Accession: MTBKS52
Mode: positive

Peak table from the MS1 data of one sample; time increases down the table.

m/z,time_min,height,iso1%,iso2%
638.628,16.63,4.9e1,-,-
313.241,16.63,3.4e1,-,-
625.645,16.63,2.4e1,-,-
544.483,16.63,1.5e1,-,-
335.278,16.63,1.4e1,-,-
470.452,16.63,1.3e1,-,-
552.540,16.63,6.2e1,-,-
565.534,16.63,5.1e1,-,-
406.327,16.63,4.3e1,-,-
602.548,16.63,4.1e1,-,-
529.417,16.63,3.9e1,-,-
357.261,16.63,3.7e1,-,-
626.642,16.63,2.9e1,-,-
539.535,16.63,2.8e1,-,-
558.499,16.63,2.0e1,-,-
564.543,16.64,6.1e1,-,-
630.588,16.64,5.8e1,-,-
550.525,16.64,4.9e1,-,-
537.515,16.64,3.5e1,-,-
615.559,16.64,3.2e1,-,-
689.685,16.64,2.0e1,-,-
611.640,16.64,1.9e1,-,-
694.464,16.64,1.5e1,-,-
427.296,16.64,1.3e1,-,-
636.634,16.65,6.0e1,-,-
560.515,16.65,3.5e1,-,-
313.236,16.65,3.3e1,-,-
549.515,16.65,2.6e1,-,-
102.077,16.65,2.4e1,-,-
103.957,16.65,2.4e1,-,-
555.575,16.65,2.1e1,-,-
696.645,16.65,2.1e1,-,-
641.582,16.65,1.9e1,-,-
693.613,16.65,1.7e1,-,-
715.185,16.65,1.3e1,-,-
622.610,16.66,6.1e1,-,-
596.596,16.66,5.2e1,-,-
146.980,16.66,3.9e1,-,-
623.628,16.66,3.2e1,-,-
691.699,16.66,2.8e1,-,-
543.453,16.66,2.7e1,-,-
217.112,16.66,2.6e1,-,-
577.374,16.66,1.5e1,-,-
182.191,16.67,5.6e1,-,-
595.589,16.67,4.4e1,-,-
633.594,16.67,3.4e1,-,-
146.984,16.67,3.3e1,-,-
665.655,16.67,2.9e1,-,-
670.627,16.67,2.7e1,-,-
273.167,16.67,2.3e1,-,-
710.663,16.67,2.1e1,-,-
129.988,16.67,1.8e1,-,-
693.709,16.67,1.6e1,-,-
700.533,16.67,1.6e1,-,-
485.380,16.68,4.3e1,-,-
550.535,16.68,3.9e1,-,-
610.170,16.68,3.6e1,-,-
510.499,16.68,3.6e1,-,-
716.692,16.68,2.6e1,-,-
480.424,16.68,2.5e1,-,-
586.540,16.68,2.2e1,-,-
665.442,16.68,1.8e1,-,-
523.490,16.68,2.3e1,-,-
585.500,16.68,2.0e1,-,-
512.410,16.68,1.9e1,-,-
653.673,16.68,1.6e1,-,-
443.328,16.69,3.8e1,-,-
672.634,16.69,3.5e1,-,-
534.494,16.69,3.0e1,-,-
659.613,16.69,2.0e1,-,-
105.955,16.69,1.5e1,-,-
167.035,16.70,6.1e1,-,-
634.616,16.70,5.3e1,-,-
385.290,16.70,3.2e1,-,-
261.148,16.71,4.3e1,-,-
581.571,16.71,3.6e1,-,-
642.574,16.71,3.1e1,-,-
569.573,16.71,2.8e1,-,-
147.931,16.71,1.1e1,-,-
783.571,16.73,5.4e1,-,-
636.627,16.73,5.3e1,-,-
635.617,16.73,3.8e1,-,-
617.579,16.73,3.4e1,-,-
547.487,16.73,2.8e1,-,-
484.389,16.73,2.3e1,-,-
718.695,16.73,1.9e1,-,-
622.619,16.74,5.7e1,-,-
619.590,16.74,4.4e1,-,-
624.204,16.74,3.4e1,-,-
539.527,16.74,2.7e1,-,-
684.633,16.74,2.3e1,-,-
505.422,16.74,1.1e1,-,-
576.542,16.74,6.0e1,-,-
588.531,16.74,4.5e1,-,-
524.520,16.74,4.3e1,-,-
313.238,16.74,3.2e1,-,-
641.569,16.74,2.6e1,-,-
625.197,16.74,2.5e1,-,-
685.440,16.74,1.9e1,-,-
638.213,16.74,1.7e1,-,-
102.094,16.74,1.7e1,-,-
139.989,16.74,1.2e1,-,-
616.561,16.75,4.7e1,-,-
401.290,16.75,4.7e1,-,-
605.560,16.75,4.1e1,-,-
661.628,16.75,3.6e1,-,-
628.566,16.75,3.4e1,-,-
640.559,16.75,1.8e1,-,-
452.402,16.75,1.5e1,-,-
664.662,16.76,4.2e1,-,-
642.588,16.76,4.1e1,-,-
508.475,16.76,2.7e1,-,-
182.193,16.77,4.8e1,-,-
595.591,16.77,4.4e1,-,-
591.561,16.77,3.9e1,-,-
512.510,16.77,3.4e1,-,-
624.189,16.77,3.2e1,-,-
673.604,16.77,2.3e1,-,-
655.577,16.77,2.2e1,-,-
730.696,16.77,2.0e1,-,-
712.668,16.78,2.4e1,-,-
509.477,16.78,2.4e1,-,-
484.471,16.78,1.5e1,-,-
662.653,16.79,4.3e1,-,-
415.287,16.79,2.9e1,-,-
707.480,16.79,2.0e1,-,-
525.512,16.79,1.7e1,-,-
489.330,16.79,1.4e1,-,-
554.551,16.79,5.1e1,-,-
614.517,16.79,4.7e1,-,-
645.608,16.79,3.3e1,-,-
619.440,16.79,2.5e1,-,-
750.521,16.79,2.4e1,-,-
429.234,16.79,2.2e1,-,-
927.240,16.79,1.4e1,-,-
632.602,16.80,5.9e1,-,-
593.570,16.80,5.3e1,-,-
656.593,16.80,4.4e1,-,-
633.596,16.80,3.9e1,-,-
694.688,16.80,3.5e1,-,-
217.105,16.80,3.4e1,-,-
385.295,16.80,3.3e1,-,-
357.268,16.80,3.1e1,-,-
520.471,16.80,2.5e1,-,-
136.021,16.80,1.6e1,-,-
695.605,16.80,1.5e1,-,-
338.344,16.81,5.0e1,-,-
562.524,16.81,4.9e1,-,-
538.515,16.81,4.3e1,-,-
601.527,16.81,3.5e1,-,-
445.315,16.81,3.1e1,-,-
738.678,16.81,2.4e1,-,-
611.505,16.81,1.5e1,-,-
613.641,16.81,1.4e1,-,-
609.601,16.82,4.8e1,-,-
623.608,16.82,4.4e1,-,-
664.669,16.82,4.3e1,-,-
674.646,16.82,4.2e1,-,-
549.502,16.82,3.2e1,-,-
700.664,16.82,3.1e1,-,-
440.368,16.82,1.9e1,-,-
604.563,16.83,5.8e1,-,-
647.618,16.83,4.3e1,-,-
539.517,16.83,3.7e1,-,-
575.518,16.83,3.1e1,-,-
507.460,16.83,1.6e1,-,-
499.382,16.83,1.5e1,-,-
550.532,16.84,6.0e1,-,-
646.618,16.84,5.9e1,-,-
552.540,16.84,5.7e1,-,-
628.557,16.84,4.5e1,-,-
563.523,16.84,4.3e1,-,-
579.554,16.84,4.2e1,-,-
663.641,16.84,3.7e1,-,-
540.540,16.84,3.6e1,-,-
313.243,16.84,2.7e1,-,-
519.463,16.84,2.2e1,-,-
542.548,16.84,2.0e1,-,-
650.655,16.84,5.3e1,-,-
588.541,16.84,4.8e1,-,-
445.310,16.84,3.0e1,-,-
682.635,16.84,2.9e1,-,-
380.337,16.84,1.8e1,-,-
754.700,16.84,1.3e1,-,-
527.422,16.84,1.3e1,-,-
524.506,16.85,3.7e1,-,-
522.504,16.85,3.2e1,-,-
523.488,16.85,2.9e1,-,-
487.361,16.85,2.8e1,-,-
535.502,16.85,2.4e1,-,-
335.279,16.85,1.3e1,-,-
749.526,16.85,1.3e1,-,-
604.569,16.86,6.4e1,-,-
568.569,16.86,5.6e1,-,-
630.584,16.86,5.5e1,-,-
574.528,16.86,3.8e1,-,-
675.625,16.86,3.2e1,-,-
751.500,16.86,2.7e1,-,-
112.086,16.86,2.1e1,-,-
355.262,16.86,1.8e1,-,-
602.557,16.87,6.5e1,-,-
551.522,16.87,4.3e1,-,-
597.598,16.87,2.9e1,-,-
556.576,16.87,2.7e1,-,-
605.417,16.87,2.6e1,-,-
547.489,16.87,2.4e1,-,-
698.640,16.87,2.3e1,-,-
740.674,16.87,2.2e1,-,-
617.558,16.88,4.7e1,-,-
624.636,16.88,4.2e1,-,-
357.256,16.88,3.4e1,-,-
747.571,16.88,2.4e1,-,-
675.518,16.88,1.9e1,-,-
556.441,16.88,1.8e1,-,-
607.581,16.89,5.4e1,-,-
644.600,16.89,4.2e1,-,-
526.526,16.89,3.9e1,-,-
536.499,16.89,3.5e1,-,-
637.639,16.89,2.8e1,-,-
673.610,16.89,2.3e1,-,-
538.528,16.90,5.2e1,-,-
610.613,16.90,5.1e1,-,-
660.630,16.90,4.9e1,-,-
605.563,16.90,4.6e1,-,-
626.553,16.90,2.8e1,-,-
410.347,16.90,1.5e1,-,-
486.495,16.90,1.1e1,-,-
593.582,16.90,5.3e1,-,-
643.580,16.90,4.2e1,-,-
563.517,16.90,3.5e1,-,-
613.536,16.90,2.7e1,-,-
473.348,16.90,2.1e1,-,-
540.423,16.90,1.7e1,-,-
631.568,16.91,4.3e1,-,-
560.512,16.91,3.1e1,-,-
487.365,16.91,2.5e1,-,-
558.496,16.91,2.1e1,-,-
513.447,16.91,1.6e1,-,-
649.418,16.91,1.3e1,-,-
564.542,16.92,6.6e1,-,-
646.613,16.92,6.3e1,-,-
650.640,16.92,6.2e1,-,-
619.578,16.92,5.2e1,-,-
567.541,16.92,3.8e1,-,-
445.320,16.92,3.7e1,-,-
688.671,16.92,3.2e1,-,-
520.483,16.92,3.0e1,-,-
696.625,16.92,2.3e1,-,-
619.590,16.93,4.7e1,-,-
692.701,16.93,4.1e1,-,-
677.658,16.93,3.4e1,-,-
561.511,16.93,3.3e1,-,-
627.538,16.93,2.2e1,-,-
621.606,16.94,4.9e1,-,-
537.162,16.94,3.9e1,-,-
663.467,16.94,3.3e1,-,-
523.489,16.94,3.1e1,-,-
522.488,16.94,2.9e1,-,-
217.107,16.94,2.9e1,-,-
641.577,16.94,2.8e1,-,-
102.089,16.94,2.4e1,-,-
355.278,16.94,2.2e1,-,-
550.176,16.94,1.5e1,-,-
569.469,16.94,1.4e1,-,-
636.624,16.95,6.0e1,-,-
658.613,16.95,4.8e1,-,-
631.578,16.95,4.4e1,-,-
540.546,16.95,3.8e1,-,-
589.543,16.95,3.8e1,-,-
535.491,16.95,3.1e1,-,-
313.236,16.95,2.2e1,-,-
582.588,16.95,5.5e1,-,-
393.297,16.95,4.6e1,-,-
550.520,16.95,4.5e1,-,-
609.601,16.95,4.4e1,-,-
102.128,16.95,3.6e1,-,-
678.671,16.95,3.5e1,-,-
537.506,16.95,3.2e1,-,-
621.593,16.96,4.9e1,-,-
581.571,16.96,4.7e1,-,-
565.542,16.96,4.6e1,-,-
555.565,16.96,2.3e1,-,-
129.986,16.96,2.2e1,-,-
440.386,16.96,1.3e1,-,-
576.543,16.97,6.3e1,-,-
593.573,16.97,4.5e1,-,-
664.654,16.97,4.4e1,-,-
357.263,16.97,4.3e1,-,-
672.633,16.97,4.1e1,-,-
601.531,16.97,3.9e1,-,-
313.230,16.97,3.5e1,-,-
597.598,16.97,3.3e1,-,-
667.590,16.97,2.2e1,-,-
111.020,16.97,2.0e1,-,-
662.640,16.98,5.6e1,-,-
635.617,16.98,4.3e1,-,-
661.625,16.98,3.7e1,-,-
549.511,16.98,3.4e1,-,-
506.452,16.98,2.5e1,-,-
539.533,16.98,2.3e1,-,-
624.625,16.99,6.1e1,-,-
552.548,16.99,4.4e1,-,-
702.680,16.99,3.4e1,-,-
651.665,16.99,3.1e1,-,-
429.314,16.99,2.6e1,-,-
496.483,16.99,2.5e1,-,-
514.531,16.99,1.6e1,-,-
638.651,17.00,5.1e1,-,-
637.624,17.00,3.6e1,-,-
645.604,17.00,3.4e1,-,-
399.306,17.00,2.7e1,-,-
671.610,17.00,2.2e1,-,-
557.450,17.00,2.1e1,-,-
532.461,17.00,2.0e1,-,-
732.735,17.00,2.0e1,-,-
543.443,17.00,1.6e1,-,-
444.334,17.00,1.2e1,-,-
570.474,17.01,3.4e1,-,-
587.527,17.01,3.2e1,-,-
525.508,17.01,2.4e1,-,-
536.506,17.01,4.5e1,-,-
146.981,17.02,3.6e1,-,-
473.355,17.02,2.5e1,-,-
175.151,17.03,4.0e1,-,-
663.463,17.03,4.0e1,-,-
557.482,17.03,2.3e1,-,-
377.327,17.03,1.8e1,-,-
284.180,17.04,6.4e1,-,-
193.161,17.04,5.4e1,-,-
422.307,17.04,3.0e1,-,-
296.292,17.04,2.8e1,-,-
163.150,17.04,1.4e1,-,-
339.647,17.05,5.7e1,-,-
282.281,17.05,5.5e1,-,-
212.204,17.05,4.4e1,-,-
198.187,17.05,3.4e1,-,-
173.135,17.05,2.3e1,-,-
376.317,17.06,4.6e1,-,-
268.267,17.06,4.6e1,-,-
112.086,17.06,2.6e1,-,-
609.605,17.06,4.2e1,-,-
559.479,17.06,3.0e1,-,-
655.606,17.06,2.7e1,-,-
701.644,17.06,2.3e1,-,-
625.521,17.06,2.2e1,-,-
102.129,17.06,1.9e1,-,-
581.561,17.07,4.6e1,-,-
610.614,17.07,4.6e1,-,-
665.454,17.08,1.5e1,-,-
538.524,17.09,6.4e1,-,-
512.507,17.09,4.2e1,-,-
443.336,17.09,3.6e1,-,-
542.431,17.09,2.3e1,-,-
336.306,17.09,1.9e1,-,-
413.268,17.10,5.0e1,-,-
631.590,17.10,4.7e1,-,-
589.530,17.10,4.4e1,-,-
751.506,17.10,3.9e1,-,-
523.500,17.10,3.2e1,-,-
627.549,17.10,3.2e1,-,-
732.720,17.10,2.8e1,-,-
600.544,17.11,5.0e1,-,-
603.548,17.11,4.7e1,-,-
642.581,17.11,4.7e1,-,-
357.255,17.11,4.0e1,-,-
539.521,17.11,3.7e1,-,-
489.347,17.11,2.9e1,-,-
704.520,17.11,1.8e1,-,-
581.573,17.12,5.9e1,-,-
540.539,17.12,5.4e1,-,-
575.529,17.12,4.5e1,-,-
391.289,17.12,3.9e1,-,-
587.520,17.12,3.9e1,-,-
445.320,17.12,3.5e1,-,-
933.507,17.12,2.7e1,-,-
961.554,17.12,2.7e1,-,-
717.567,17.12,1.9e1,-,-
602.553,17.12,6.2e1,-,-
690.678,17.12,5.8e1,-,-
666.672,17.12,5.5e1,-,-
588.542,17.12,5.3e1,-,-
661.617,17.12,5.1e1,-,-
586.518,17.12,5.1e1,-,-
510.499,17.12,4.1e1,-,-
724.668,17.12,3.3e1,-,-
708.494,17.12,2.9e1,-,-
933.523,17.12,1.9e1,-,-
402.283,17.12,1.5e1,-,-
602.560,17.13,5.9e1,-,-
560.513,17.13,4.6e1,-,-
663.633,17.13,3.0e1,-,-
764.534,17.13,2.9e1,-,-
498.495,17.13,2.7e1,-,-
763.532,17.13,2.4e1,-,-
673.641,17.13,2.3e1,-,-
605.562,17.14,6.6e1,-,-
644.596,17.14,6.1e1,-,-
536.512,17.14,5.7e1,-,-
668.627,17.14,5.4e1,-,-
512.519,17.14,4.1e1,-,-
